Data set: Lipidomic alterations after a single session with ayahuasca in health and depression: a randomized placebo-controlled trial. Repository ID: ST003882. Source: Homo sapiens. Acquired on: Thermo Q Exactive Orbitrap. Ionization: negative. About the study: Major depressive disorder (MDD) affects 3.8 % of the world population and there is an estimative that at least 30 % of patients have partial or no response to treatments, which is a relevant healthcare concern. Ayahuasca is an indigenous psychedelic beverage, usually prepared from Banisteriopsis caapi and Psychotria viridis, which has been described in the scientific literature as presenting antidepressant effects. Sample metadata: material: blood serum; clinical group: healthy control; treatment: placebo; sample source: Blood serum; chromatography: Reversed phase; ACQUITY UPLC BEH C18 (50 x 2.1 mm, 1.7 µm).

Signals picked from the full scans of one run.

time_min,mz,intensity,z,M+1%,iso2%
0.06,311.2225,9.6e4,-,-,-
0.07,210.9211,1.4e5,-,-,-
0.07,330.9012,7.6e4,-,-,-
0.07,199.0611,7.3e4,-,-,-
0.08,108.9964,9.2e4,-,-,-
0.08,377.0034,9.0e4,-,-,-
0.08,208.0155,8.7e4,-,-,-
0.08,139.0231,8.3e4,-,-,-
0.09,570.8138,7.7e4,-,-,-
0.11,209.0164,9.5e4,-,-,-
0.11,149.0607,7.3e4,-,-,-
0.12,261.1342,8.5e4,-,-,-
0.13,208.9447,2.7e5,-,-,-
0.13,132.9543,1.2e5,-,-,-
0.13,486.1354,1.2e5,-,-,-
0.14,408.8690,2.6e5,-,-,-
0.14,330.8416,1.3e5,-,-,-
0.14,155.1077,9.7e4,-,-,-
0.14,465.4307,9.6e4,-,-,-
0.14,194.9278,9.3e4,-,-,-
0.15,262.9532,1.6e5,-,-,-
0.15,272.9221,1.1e5,-,-,-
0.15,439.1131,7.8e4,-,-,-
0.15,345.1300,7.7e4,-,-,-
0.17,340.9305,3.7e5,-,-,-
0.17,330.8922,3.4e5,-,-,-
0.17,418.9075,2.0e5,-,-,-
0.17,252.9241,1.9e5,-,-,-
0.17,203.0196,1.5e5,-,-,-
0.17,504.8570,1.4e5,-,-,-
0.17,549.0952,9.0e4,-,-,-
0.17,289.0928,8.2e4,-,-,-
0.17,315.1809,7.4e4,-,-,-
0.18,208.9444,2.6e5,-,-,-
0.18,174.9374,2.4e5,-,-,-
0.18,125.8999,2.2e5,-,-,-
0.18,191.0197,2.2e5,-,-,-
0.18,216.9092,2.1e5,-,-,-
0.18,577.1264,2.0e5,-,-,-
0.18,212.8347,1.7e5,-,-,-
0.18,357.1914,1.2e5,-,-,-
0.18,209.0137,1.1e5,-,-,-
0.18,217.0349,1.1e5,-,-,-
0.18,185.0453,8.4e4,-,-,-
0.19,210.9388,3.5e5,-,-,-
0.19,205.0353,1.8e5,-,-,-
0.19,234.9136,1.3e5,-,-,-
0.19,208.8534,1.3e5,-,-,-
0.19,225.7959,1.2e5,-,-,-
0.19,138.9706,1.1e5,-,-,-
0.19,532.8880,9.3e4,-,-,-
0.19,255.1237,7.9e4,-,-,-
0.19,333.1556,7.6e4,-,-,-
0.20,455.9111,9.6e4,-,-,-
0.20,154.9187,8.6e4,-,-,-
0.20,213.1133,8.0e4,-,-,-
0.21,412.8404,1.6e5,-,-,-
0.21,221.8005,1.4e5,-,-,-
0.21,127.8973,1.0e5,-,-,-
0.21,343.1758,8.4e4,-,-,-
0.22,125.9000,2.5e5,-,-,-
0.22,449.0974,1.4e5,-,-,-
0.22,327.2540,8.2e4,-,-,-
0.24,311.2954,9.8e4,-,-,-
0.24,410.8176,9.7e4,-,-,-
0.24,341.1958,9.2e4,-,-,-
0.25,195.9059,2.4e5,-,-,-
0.25,173.8286,1.1e5,-,-,-
0.25,183.0047,9.4e4,-,-,-
0.25,287.1137,8.7e4,-,-,-
0.25,303.1448,7.4e4,-,-,-
0.26,114.9363,1.8e5,-,-,-
0.26,286.8986,1.3e5,-,-,-
0.26,369.8823,1.2e5,-,-,-
0.26,301.1292,1.2e5,-,-,-
0.26,334.8635,1.0e5,-,-,-
0.26,317.1240,1.0e5,-,-,-
0.27,272.8834,3.4e5,-,-,-
0.27,147.9465,9.5e4,-,-,-
0.27,375.1658,8.0e4,-,-,-
0.29,134.8946,4.6e5,-,-,-
0.29,445.8629,2.8e5,-,-,-
0.29,450.8430,1.6e5,-,-,-
0.29,523.8406,1.1e5,-,-,-
0.29,131.0713,1.0e5,-,-,-
0.29,253.1443,8.9e4,-,-,-
0.29,192.9112,7.6e4,-,-,-
0.30,236.9922,1.1e5,-,-,-
0.31,116.9285,3.6e5,-,-,-
0.31,502.8333,2.0e5,-,-,-
0.31,329.9583,1.8e5,-,-,-
0.32,136.8916,1.2e5,-,-,-
0.32,273.8833,9.7e4,-,-,-
0.32,272.8951,9.6e4,-,-,-
0.32,259.9161,9.0e4,-,-,-
0.32,271.1917,8.1e4,-,-,-
0.32,433.8319,7.9e4,-,-,-
0.33,426.8527,3.4e5,-,-,-
0.33,358.9516,3.1e5,-,-,-
0.33,350.8606,1.3e5,-,-,-
0.33,524.8373,8.8e4,-,-,-
0.33,454.9811,8.3e4,-,-,-
0.35,522.8406,3.3e5,-,-,-
0.35,388.8794,1.3e5,-,-,-
0.35,175.0975,1.1e5,-,-,-
0.35,236.9180,1.0e5,-,-,-
0.36,521.8432,1.9e5,-,-,-
0.36,413.8236,1.1e5,-,-,-
0.36,370.9228,9.3e4,-,-,-
0.36,118.0411,8.9e4,-,-,-
0.36,407.9360,8.7e4,-,-,-
0.36,333.1554,8.3e4,-,-,-
0.37,492.8480,1.9e5,-,-,-
0.37,504.8305,1.1e5,-,-,-
0.37,250.9352,1.0e5,-,-,-
0.37,431.9912,1.0e5,-,-,-
0.38,350.8723,1.3e5,-,-,-
0.38,316.8859,1.0e5,-,-,-
0.38,503.8326,8.1e4,-,-,-
0.39,491.8506,1.3e5,-,-,-
0.39,436.9287,9.3e4,-,-,-
0.39,245.0667,7.8e4,-,-,-
0.39,301.1655,7.8e4,-,-,-
0.39,192.9585,7.6e4,-,-,-
0.40,425.8557,2.2e5,-,-,-
0.40,519.2400,1.4e5,-,-,-
0.40,360.9485,1.4e5,-,-,-
0.40,766.6895,1.1e5,-,-,-
0.40,394.9036,1.0e5,-,-,-
0.40,632.7713,7.7e4,-,-,-
0.42,172.9656,1.2e5,-,-,-
0.42,178.0954,1.1e5,-,-,-
0.42,484.9133,9.9e4,-,-,-
0.42,690.7107,9.3e4,-,-,-
0.42,289.1292,9.1e4,-,-,-
0.42,143.0349,8.5e4,-,-,-
0.42,131.0713,8.3e4,-,-,-
0.42,511.8091,8.1e4,-,-,-
0.42,631.7432,8.0e4,-,-,-
0.42,359.9512,7.9e4,-,-,-
0.43,628.7463,4.4e5,1,46,-
0.43,432.8319,2.6e5,-,-,-
0.43,237.9503,2.5e5,-,-,-
0.43,337.8931,2.2e5,-,-,-
0.43,568.8283,1.6e5,-,-,-
0.43,394.8631,1.4e5,-,-,-
0.43,598.8210,1.4e5,-,-,-
0.43,165.0407,1.0e5,-,-,-
0.43,600.8184,9.1e4,-,-,-
0.43,122.0329,9.0e4,-,-,-
0.44,236.9530,3.7e5,1,25,-
0.44,509.8122,3.6e5,-,-,-
0.44,408.9329,1.9e5,-,-,-
0.44,378.9407,1.4e5,-,-,-
0.44,470.8282,1.1e5,-,-,-
0.44,283.1916,8.7e4,-,-,-
0.44,513.8380,7.5e4,-,-,-
0.45,550.7690,4.4e5,1,45,44
0.45,490.8511,4.1e5,-,-,-
0.45,406.9362,3.3e5,-,-,-
0.45,510.8096,3.0e5,-,-,-
0.45,376.9439,2.7e5,-,-,-
0.45,449.8455,2.3e5,-,-,-
0.45,572.8052,2.1e5,-,-,-
0.45,125.9001,1.9e5,-,-,-
0.45,494.8279,1.6e5,-,-,-
0.45,688.7127,1.6e5,-,-,-
0.45,610.7894,1.5e5,1,42,-
0.45,296.9199,1.3e5,-,-,-
0.45,218.9634,1.0e5,-,-,-
0.45,301.1291,9.1e4,-,-,-
0.45,454.9222,8.7e4,-,-,-
0.45,310.9481,8.6e4,-,-,-
0.45,377.0035,7.7e4,-,-,-
0.47,432.9880,1.4e5,-,-,-
0.47,401.2180,8.9e4,-,-,-
0.47,570.8264,8.8e4,-,-,-
0.48,215.0095,1.4e5,-,-,-
0.48,282.9482,8.8e4,-,-,-
0.48,127.0764,7.9e4,-,-,-
0.49,471.8817,1.8e5,-,-,-
0.49,689.7123,1.1e5,-,-,-
0.49,353.8567,9.0e4,-,-,-
0.50,375.8937,2.1e5,-,-,-
0.50,436.8581,1.1e5,-,-,-
0.50,175.9542,1.0e5,-,-,-
0.50,625.8400,1.0e5,-,-,-
0.50,240.0590,7.9e4,-,-,-
0.50,453.8720,7.4e4,-,-,-
0.52,489.2479,9.8e4,-,-,-
0.52,472.8418,9.1e4,-,-,-
0.52,172.9513,8.8e4,-,-,-
0.53,547.8627,3.5e5,1,26,27
0.53,356.9768,1.7e5,-,-,-
0.53,452.8732,1.4e5,-,-,-
0.53,472.8823,7.8e4,-,-,-
0.54,278.0006,4.0e5,-,-,-
0.54,188.8975,3.7e5,-,-,-
0.54,230.9346,1.8e5,-,-,-
0.54,529.8519,1.4e5,-,-,-
